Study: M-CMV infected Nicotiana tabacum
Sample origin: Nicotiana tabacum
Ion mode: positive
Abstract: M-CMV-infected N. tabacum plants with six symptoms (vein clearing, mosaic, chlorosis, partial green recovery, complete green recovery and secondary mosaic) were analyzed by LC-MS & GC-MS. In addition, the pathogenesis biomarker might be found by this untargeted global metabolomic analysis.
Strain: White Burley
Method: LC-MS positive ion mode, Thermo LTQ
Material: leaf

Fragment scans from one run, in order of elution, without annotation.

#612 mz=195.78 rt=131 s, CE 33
above 10% of base peak: 163.06,163.97 | below 10%: 176.98,178.03,179.03,181.81

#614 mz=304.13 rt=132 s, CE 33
above 10% of base peak: 199.14,286.74 | below 10%: 285.25

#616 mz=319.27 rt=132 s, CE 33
above 10% of base peak: 277.21,278.22,284.17,301.18,302.14 | below 10%: 285.30,303.26

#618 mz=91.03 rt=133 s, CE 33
above 10% of base peak: 90.90 | below 10%: 61.89

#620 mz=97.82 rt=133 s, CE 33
above 10% of base peak: 97.83 | below 10%: 54.92,55.89,68.91

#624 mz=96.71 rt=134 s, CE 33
above 10% of base peak: 96.94 | below 10%: 68.93

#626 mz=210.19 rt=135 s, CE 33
above 10% of base peak: 190.97,192.00,193.04 | below 10%: 177.91

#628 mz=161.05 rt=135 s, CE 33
above 10% of base peak: 143.93

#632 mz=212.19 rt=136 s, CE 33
above 10% of base peak: 192.01,193.00,194.03 | below 10%: 195.09

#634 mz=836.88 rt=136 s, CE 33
above 10% of base peak: 342.18,377.23,418.33,496.19,626.33,627.35,628.65,652.63,675.61,730.79,765.16,787.16,790.19,793.63,794.92,813.70,817.61,818.63

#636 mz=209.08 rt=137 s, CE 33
above 10% of base peak: 190.07,191.11,192.08,193.13

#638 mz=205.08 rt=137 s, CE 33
above 10% of base peak: 188.12 | below 10%: 187.16

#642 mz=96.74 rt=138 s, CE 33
above 10% of base peak: 96.78 | below 10%: 54.94,68.93,78.91

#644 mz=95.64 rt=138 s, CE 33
above 10% of base peak: 94.91,95.85

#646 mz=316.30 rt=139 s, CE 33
above 10% of base peak: 101.90,123.02 | below 10%: 103.05,115.06,127.96,184.16,255.10

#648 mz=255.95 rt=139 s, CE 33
above 10% of base peak: 239.04 | below 10%: 237.13

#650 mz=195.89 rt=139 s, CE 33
above 10% of base peak: 163.05,163.95 | below 10%: 177.08,177.98,181.83

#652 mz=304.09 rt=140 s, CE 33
above 10% of base peak: 199.10,286.74 | below 10%: 285.99

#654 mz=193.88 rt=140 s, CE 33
above 10% of base peak: 158.91,161.81,175.12,176.22,176.92 | below 10%: 134.95,151.26,160.77,164.94,165.99

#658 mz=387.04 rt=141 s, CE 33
above 10% of base peak: 174.12,190.02,351.26,352.02 | below 10%: 285.39,350.58,355.18,368.32,369.26,370.18

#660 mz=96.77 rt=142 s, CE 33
above 10% of base peak: 96.89 | below 10%: 54.85,68.94

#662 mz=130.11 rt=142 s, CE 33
above 10% of base peak: 129.98 | below 10%: 73.90

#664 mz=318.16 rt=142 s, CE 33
above 10% of base peak: 187.02,204.99,229.12,247.19,265.01,301.06 | below 10%: 121.10,179.11,180.12,300.46

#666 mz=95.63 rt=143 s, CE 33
above 10% of base peak: 95.86 | below 10%: 66.92

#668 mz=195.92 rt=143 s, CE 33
above 10% of base peak: 163.18,163.91 | below 10%: 177.10,177.97,178.99,181.80

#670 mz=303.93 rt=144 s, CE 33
above 10% of base peak: 199.08,286.88

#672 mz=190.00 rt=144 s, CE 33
above 10% of base peak: 172.86

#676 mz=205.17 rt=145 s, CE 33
above 10% of base peak: 170.02,186.06,187.12 | below 10%: 149.07,158.02,169.26,174.06,188.09

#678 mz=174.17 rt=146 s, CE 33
above 10% of base peak: 99.89,114.10,118.03,156.06,157.01,174.12 | below 10%: 57.93,61.87,71.97,119.12,126.97,127.97,129.96,141.00,154.98

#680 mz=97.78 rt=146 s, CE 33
above 10% of base peak: 97.85 | below 10%: 54.89,68.90

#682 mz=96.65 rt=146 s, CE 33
above 10% of base peak: 95.91,96.95

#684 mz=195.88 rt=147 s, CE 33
above 10% of base peak: 163.17,163.90,177.04 | below 10%: 178.10,181.73

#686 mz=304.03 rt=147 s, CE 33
above 10% of base peak: 199.12,286.12,286.79

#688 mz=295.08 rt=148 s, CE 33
above 10% of base peak: 223.66,277.43,278.03 | below 10%: 193.16,198.07,232.85,250.97,262.04,263.04

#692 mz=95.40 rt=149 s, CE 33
above 10% of base peak: 93.87 | below 10%: 67.01

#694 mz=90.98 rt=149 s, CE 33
above 10% of base peak: 89.91,90.91

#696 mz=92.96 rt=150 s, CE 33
above 10% of base peak: 93.03 | below 10%: 60.88,63.01,64.07,74.91

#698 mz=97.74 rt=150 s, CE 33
above 10% of base peak: 97.96 | below 10%: 68.95,69.98

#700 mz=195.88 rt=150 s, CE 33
above 10% of base peak: 163.02,163.97 | below 10%: 177.02,178.03,181.77

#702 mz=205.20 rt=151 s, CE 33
above 10% of base peak: 170.02,186.04,186.94 | below 10%: 149.10,168.89,174.08,187.89

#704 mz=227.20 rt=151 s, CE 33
above 10% of base peak: 113.89

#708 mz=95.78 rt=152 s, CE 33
above 10% of base peak: 94.95,95.92

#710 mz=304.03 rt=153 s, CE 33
above 10% of base peak: 199.11,286.24,286.85 | below 10%: 106.88,268.74,285.25

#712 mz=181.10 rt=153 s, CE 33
above 10% of base peak: 121.89,133.10,134.07,135.16,135.99,153.05,163.20,164.02 | below 10%: 138.04,148.91,162.17,165.08

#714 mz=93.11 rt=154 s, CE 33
above 10% of base peak: 92.92 | below 10%: 60.87,74.86,91.03

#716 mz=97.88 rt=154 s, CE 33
above 10% of base peak: 97.96 | below 10%: 54.94,68.92,69.96

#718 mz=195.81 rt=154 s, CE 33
above 10% of base peak: 163.00,163.94 | below 10%: 177.12,178.12,181.94

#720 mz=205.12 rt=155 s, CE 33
above 10% of base peak: 170.09,185.94,187.04 | below 10%: 148.97,169.04,174.17,188.00

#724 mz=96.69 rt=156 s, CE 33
above 10% of base peak: 96.85 | below 10%: 68.93,78.99,80.94

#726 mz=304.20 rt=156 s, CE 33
above 10% of base peak: 199.16,286.25,286.89

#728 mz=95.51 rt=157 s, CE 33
above 10% of base peak: 94.92,95.90

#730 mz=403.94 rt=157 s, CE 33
above 10% of base peak: 207.15,225.01 | below 10%: 180.13,386.78

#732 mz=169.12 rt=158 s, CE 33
above 10% of base peak: 151.03

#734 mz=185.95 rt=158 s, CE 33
above 10% of base peak: 109.88,167.05,168.06,169.08 | below 10%: 110.99,139.12,156.98,157.92

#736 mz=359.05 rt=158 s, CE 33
above 10% of base peak: 190.23,191.01

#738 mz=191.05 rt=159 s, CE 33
above 10% of base peak: 160.74,172.10,173.05,174.05 | below 10%: 114.87,129.97,133.04,147.24,148.07,163.83

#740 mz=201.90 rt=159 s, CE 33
above 10% of base peak: 182.98,184.01,185.16 | below 10%: 101.94,144.90,155.15,156.08,159.06,165.04,167.10,168.94,173.14,173.95

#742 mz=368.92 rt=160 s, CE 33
above 10% of base peak: 185.07 | below 10%: 110.03

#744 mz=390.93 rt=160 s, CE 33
above 10% of base peak: 207.13 | below 10%: 206.13

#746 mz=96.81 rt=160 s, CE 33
above 10% of base peak: 96.92 | below 10%: 54.92,68.78
